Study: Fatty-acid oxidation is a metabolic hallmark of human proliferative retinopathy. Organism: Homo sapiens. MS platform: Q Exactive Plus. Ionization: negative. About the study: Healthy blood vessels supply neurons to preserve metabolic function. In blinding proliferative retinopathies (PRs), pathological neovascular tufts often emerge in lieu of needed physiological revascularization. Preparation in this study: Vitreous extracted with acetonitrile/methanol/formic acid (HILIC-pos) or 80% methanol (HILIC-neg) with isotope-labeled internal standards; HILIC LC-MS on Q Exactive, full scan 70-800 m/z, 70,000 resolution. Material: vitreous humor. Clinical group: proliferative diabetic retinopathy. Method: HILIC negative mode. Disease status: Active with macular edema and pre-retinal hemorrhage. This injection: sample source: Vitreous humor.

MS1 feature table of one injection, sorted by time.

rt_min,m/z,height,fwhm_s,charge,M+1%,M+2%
3.49,485.024,1.8e5,1,-,-,-
3.50,141.044,1.7e5,4,-,-,-
3.50,495.056,3.7e5,5,-,-,-
3.50,141.002,2.9e5,8,-,-,-
3.50,127.040,2.4e5,6,-,-,-
3.51,127.051,1.4e6,3,-,-,-
3.51,286.102,4.3e5,4,-,-,-
3.51,74.025,3.9e5,2,-,-,-
3.51,141.035,3.3e5,5,-,-,-
3.51,331.050,5.8e5,6,-,-,-
3.51,167.044,5.0e5,5,-,-,-
3.51,146.059,2.2e5,3,-,-,-
3.51,259.091,2.0e5,2,-,-,-
3.51,508.317,2.0e5,2,-,-,-
3.52,446.064,5.4e5,4,-,-,-
3.52,212.085,3.5e5,6,-,-,-
3.52,577.060,2.4e5,2,-,-,-
3.52,473.074,1.4e6,6,1,17,-
3.52,214.082,3.3e5,6,-,-,-
3.52,510.296,1.7e5,2,-,-,-
3.53,555.079,1.0e6,6,1,20,-
3.53,364.061,5.4e5,6,-,-,-
3.53,413.053,5.0e5,6,-,-,-
3.53,313.113,3.5e5,3,-,-,-
3.53,174.059,2.7e5,3,-,-,-
3.53,610.073,2.3e5,5,-,-,-
3.53,229.069,1.9e5,3,-,-,-
3.53,188.987,1.7e5,4,-,-,-
3.53,282.057,7.1e5,6,-,-,-
3.53,128.035,5.1e5,6,-,-,-
3.53,74.025,5.0e5,8,-,-,-
3.53,169.017,3.2e5,3,-,-,-
3.53,109.041,2.5e5,1,-,-,-
3.53,456.017,1.8e5,6,-,-,-
3.54,637.083,6.1e5,6,-,-,-
3.54,249.047,5.4e5,6,-,-,-
3.54,528.066,4.0e5,3,-,-,-
3.54,719.087,3.0e5,5,-,-,-
3.54,213.049,2.4e5,4,-,-,-
3.54,119.054,3.8e5,6,-,-,-
3.54,143.991,7.7e5,7,-,-,-
3.54,475.307,2.0e5,3,-,-,-
3.55,551.359,1.6e5,6,-,-,-
3.55,230.039,1.6e5,4,-,-,-
3.55,142.022,6.8e5,4,-,-,-
3.55,182.082,1.8e5,3,-,-,-
3.55,727.364,1.6e5,2,-,-,-
3.56,141.031,3.4e5,8,-,-,-
3.56,140.993,2.5e5,8,-,-,-
3.56,435.276,2.2e5,3,-,-,-
3.56,535.328,1.8e5,4,-,-,-
3.56,203.029,1.7e5,3,-,-,-
3.56,212.065,3.8e5,9,-,-,-
3.56,305.042,3.0e5,5,-,-,-
3.56,223.009,2.6e5,2,-,-,-
3.56,195.051,2.0e5,1,-,-,-
3.57,246.981,2.0e5,2,-,-,-
3.57,141.041,2.9e5,19,-,-,-
3.57,141.035,2.4e5,1,-,-,-
3.57,510.296,1.7e5,3,-,-,-
3.57,451.308,1.6e5,3,-,-,-
3.58,199.059,1.4e6,12,-,-,-
3.58,140.988,1.6e5,6,-,-,-
3.59,285.047,1.7e5,7,-,-,-
3.59,450.323,1.5e5,6,-,-,-
3.59,142.012,1.5e5,5,-,-,-
3.59,344.073,2.3e5,3,-,-,-
3.60,141.026,1.2e6,7,1,13,-
3.60,206.011,4.4e5,4,-,-,-
3.60,223.009,2.7e5,14,-,-,-
3.60,82.003,2.1e5,2,-,-,-
3.60,202.049,1.8e5,2,-,-,-
3.60,140.910,1.7e5,1,-,-,-
3.60,131.071,1.7e5,2,-,-,-
3.60,262.070,9.9e5,5,-,-,-
3.60,366.055,2.5e5,3,-,-,-
3.60,145.051,2.1e5,4,-,-,-
3.60,374.015,2.1e5,3,-,-,-
3.60,701.027,2.1e5,4,-,-,-
3.60,83.011,1.6e5,7,-,-,-
3.60,709.354,1.6e5,2,-,-,-
3.61,492.286,2.6e5,3,-,-,-
3.61,299.006,2.2e5,2,-,-,-
3.61,463.013,1.9e5,5,-,-,-
3.61,70.340,1.7e5,3,-,-,-
3.61,212.085,4.4e5,7,-,-,-
3.61,235.112,2.4e5,3,-,-,-
3.61,581.370,2.0e5,2,-,-,-
3.61,439.307,1.9e5,2,-,-,-
3.61,493.318,1.7e5,4,-,-,-
3.61,284.052,3.0e5,4,-,-,-
3.61,554.372,1.9e5,4,-,-,-
3.62,169.017,2.9e5,2,-,-,-
3.62,467.012,1.7e5,7,-,-,-
3.62,448.058,1.7e5,5,-,-,-
3.62,141.029,4.3e5,4,-,-,-
3.62,383.233,1.7e5,2,-,-,-
3.63,306.149,1.2e5,3,-,-,-
3.64,192.070,5.2e5,18,-,-,-
3.64,731.037,2.7e5,6,-,-,-
3.64,406.250,2.2e5,4,-,-,-
3.64,205.054,1.7e5,1,-,-,-
3.64,420.265,1.6e5,4,-,-,-
3.64,254.961,1.3e5,3,-,-,-
3.64,223.026,1.4e5,2,-,-,-
3.64,156.028,8.8e5,5,-,-,-
3.64,402.037,2.3e5,2,-,-,-
3.64,320.034,2.2e5,2,-,-,-
3.64,339.050,1.7e5,8,-,-,-
3.64,484.040,1.5e5,2,-,-,-
3.65,410.988,4.4e5,17,-,-,-
3.65,486.315,2.1e5,3,-,-,-
3.65,413.004,1.9e5,5,-,-,-
3.66,364.239,4.6e5,24,-,-,-
3.66,482.302,2.0e5,3,-,-,-
3.66,328.985,1.7e5,11,-,-,-
3.67,408.284,3.5e5,17,-,-,-
3.67,305.042,3.1e5,4,-,-,-
3.67,442.271,2.0e5,4,-,-,-
3.67,212.086,3.6e5,21,-,-,-
3.67,124.991,2.7e5,3,-,-,-
3.67,82.003,2.3e5,2,-,-,-
3.68,691.388,2.2e5,3,-,-,-
3.69,450.323,2.0e5,3,-,-,-
3.69,331.000,1.8e5,4,-,-,-
3.69,425.291,4.9e5,22,-,-,-
3.70,449.292,6.3e5,21,-,-,-
3.70,499.329,3.2e5,3,-,-,-
3.70,635.360,2.8e5,1,-,-,-
3.70,592.029,1.8e5,2,-,-,-
3.70,512.331,5.0e5,23,-,-,-
3.70,100.934,2.8e5,2,-,-,-
3.71,212.064,3.7e5,8,-,-,-
3.71,475.307,2.3e5,7,-,-,-
3.71,264.016,2.3e5,6,-,-,-
3.71,214.079,2.1e5,4,-,-,-
3.71,133.051,2.2e5,8,-,-,-
3.71,246.981,2.2e5,1,-,-,-
3.71,209.074,1.6e5,2,-,-,-
3.71,154.947,1.6e5,7,-,-,-
3.71,195.051,3.0e5,8,-,-,-
3.71,161.045,2.5e5,1,-,-,-
3.72,492.286,2.7e5,5,-,-,-
3.72,278.154,2.0e5,3,-,-,-
3.72,253.021,1.7e5,6,-,-,-
3.72,254.961,1.6e5,6,-,-,-
3.72,129.056,4.6e5,13,-,-,-
3.72,467.302,3.7e5,15,-,-,-
3.72,305.042,2.6e5,5,-,-,-
3.72,286.105,2.5e5,4,-,-,-
3.73,242.176,4.3e5,5,-,-,-
3.74,463.307,3.5e5,10,-,-,-
3.74,434.299,3.0e5,2,-,-,-
3.74,435.276,2.6e5,3,-,-,-
3.74,211.059,1.6e5,3,-,-,-
3.74,439.307,1.5e5,14,-,-,-
3.74,101.061,1.5e5,4,-,-,-
3.75,158.912,3.1e5,4,-,-,-
3.75,140.998,3.0e5,4,-,-,-
3.75,169.017,2.6e5,4,-,-,-
3.75,141.038,2.0e5,3,-,-,-
3.75,450.295,1.7e5,7,-,-,-
3.75,526.346,2.8e5,2,-,-,-
3.75,617.349,2.4e5,8,-,-,-
3.75,136.991,1.7e5,2,-,-,-
3.75,114.025,1.6e5,1,-,-,-
3.75,385.008,2.5e5,4,-,-,-
3.75,250.108,1.7e5,5,-,-,-
3.76,485.313,9.0e5,26,-,-,-
3.76,142.022,5.6e5,2,-,-,-
3.76,303.005,2.0e5,4,-,-,-
3.77,451.307,1.8e5,3,-,-,-
3.77,71.014,1.7e5,3,-,-,-
3.77,709.353,1.5e5,2,-,-,-
3.77,476.339,1.4e5,7,-,-,-
3.77,656.998,4.4e5,21,-,-,-
3.77,493.318,2.2e5,6,-,-,-
3.77,76.970,1.8e5,2,-,-,-
3.78,186.974,4.3e5,22,-,-,-
3.78,205.054,1.7e5,3,-,-,-
3.78,142.012,1.3e5,9,-,-,-
3.78,390.254,3.6e5,11,-,-,-
3.78,214.082,2.7e5,6,-,-,-
3.78,337.111,2.5e5,7,-,-,-
3.78,83.011,2.1e5,2,-,-,-
3.78,200.989,1.6e5,6,-,-,-
3.78,113.036,1.6e5,4,-,-,-
3.78,278.031,1.6e5,1,-,-,-
3.79,365.223,4.2e5,24,-,-,-
3.79,194.053,3.0e5,6,-,-,-
3.79,264.016,2.0e5,1,-,-,-
3.79,383.234,1.8e5,2,-,-,-
3.79,450.324,1.4e5,7,-,-,-
3.79,131.046,7.2e5,5,-,-,-
3.79,255.108,7.1e5,8,-,-,-
3.79,213.049,5.8e5,4,-,-,-
3.79,211.064,4.2e5,19,-,-,-
3.79,101.024,3.8e5,4,-,-,-
3.79,177.047,2.8e5,4,-,-,-
3.79,131.083,2.3e5,4,-,-,-
